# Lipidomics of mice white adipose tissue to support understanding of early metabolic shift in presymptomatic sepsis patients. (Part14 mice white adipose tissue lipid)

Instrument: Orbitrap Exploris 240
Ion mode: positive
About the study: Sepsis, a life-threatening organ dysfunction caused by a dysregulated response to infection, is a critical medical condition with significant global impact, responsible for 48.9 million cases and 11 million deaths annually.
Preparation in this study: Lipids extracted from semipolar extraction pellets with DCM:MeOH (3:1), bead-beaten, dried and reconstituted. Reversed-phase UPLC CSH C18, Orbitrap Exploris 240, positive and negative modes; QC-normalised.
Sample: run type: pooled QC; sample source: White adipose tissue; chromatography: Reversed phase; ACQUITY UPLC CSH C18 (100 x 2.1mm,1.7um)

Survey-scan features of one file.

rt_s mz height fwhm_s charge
302 687.183 1.3e6 6 1
302 617.153 6.3e5 4 1
303 624.255 2.2e6 5 1
303 686.182 1.8e6 6 -
303 716.522 6.7e5 7 1
303 864.232 2.7e6 10 1
303 1000.195 1.3e6 8 -
303 672.243 1.1e6 16 -
303 878.569 6.6e5 7 -
304 656.190 2.7e6 5 1
304 878.249 6.6e5 12 1
305 818.243 4.1e6 5 1
305 596.223 2.5e6 10 1
305 554.175 1.7e6 71 -
305 896.166 1.3e6 11 1
306 940.227 1.2e6 5 1
306 224.128 9.7e5 74 -
306 1001.196 9.7e5 8 1
307 912.197 3.8e6 6 1
307 968.259 1.4e6 5 1
307 850.177 9.0e5 5 1
307 566.213 5.1e6 5 1
308 972.164 6.9e6 8 1
308 822.146 6.8e6 5 1
308 878.204 1.8e6 5 1
308 819.170 8.0e5 6 1
308 411.383 7.0e5 5 -
308 892.261 6.9e5 11 1
309 668.465 4.8e6 6 1
309 1028.227 2.0e6 7 1
309 852.230 1.2e6 10 1
309 675.544 9.6e5 7 1
310 595.137 5.6e6 5 1
310 700.252 1.3e6 6 1
310 563.074 7.1e5 5 1
311 672.219 2.1e6 5 1
311 517.160 1.3e6 6 -
311 655.195 1.1e6 5 -
311 728.283 1.0e6 5 1
311 628.494 6.5e5 5 1
311 535.170 7.5e6 6 1
311 552.197 4.0e6 6 1
311 624.520 1.4e6 5 1
311 854.210 9.9e5 5 1
311 518.160 7.5e5 5 1
312 577.217 7.1e5 7 1
313 778.538 1.1e6 7 1
313 686.511 6.8e5 14 1
313 754.538 2.6e6 8 1
313 982.312 1.1e6 5 1
313 910.275 8.8e5 8 1
313 900.560 7.3e5 6 1
314 926.249 8.3e6 5 1
316 714.214 1.3e6 4 1
316 707.112 9.0e5 4 1
316 728.229 6.6e5 5 1
317 736.528 3.4e6 10 1
317 718.481 3.1e6 7 1
317 678.507 1.2e6 6 1
317 494.457 6.8e5 6 1
318 738.304 3.0e6 5 1
318 522.488 1.5e6 5 1
318 668.177 1.1e6 7 -
318 768.136 6.3e6 6 -
318 449.399 3.3e6 5 1
318 822.237 1.2e6 6 1
318 431.388 1.2e6 5 1
318 667.177 1.2e6 8 -
318 211.206 7.5e5 5 -
319 745.154 6.3e6 5 -
319 746.155 4.9e6 5 -
319 780.553 1.9e6 5 1
319 466.425 1.6e6 6 1
319 764.106 1.5e6 5 -
319 763.110 1.5e6 5 -
319 824.145 7.4e5 6 1
319 1032.131 6.9e5 6 1
319 809.225 6.3e5 6 -
320 769.134 5.2e6 6 1
320 747.153 4.1e6 5 1
320 822.147 1.1e6 6 -
320 380.331 8.7e5 5 1
320 673.168 3.0e6 7 -
320 674.166 2.1e6 6 1
320 764.252 1.2e6 5 -
320 829.107 8.0e5 5 1
320 655.102 7.4e5 4 1
321 788.196 3.7e6 6 1
321 462.147 2.0e6 7 1
321 738.542 1.8e6 13 1
321 808.224 1.8e6 6 -
321 688.526 6.5e5 12 -
322 701.559 2.5e6 6 1
323 804.553 3.8e6 6 1
323 706.210 1.8e6 37 -
325 854.568 2.3e6 7 1
325 926.249 3.8e6 9 -
325 929.250 2.1e6 8 1
325 956.244 1.8e6 7 -
325 854.208 7.8e5 8 -
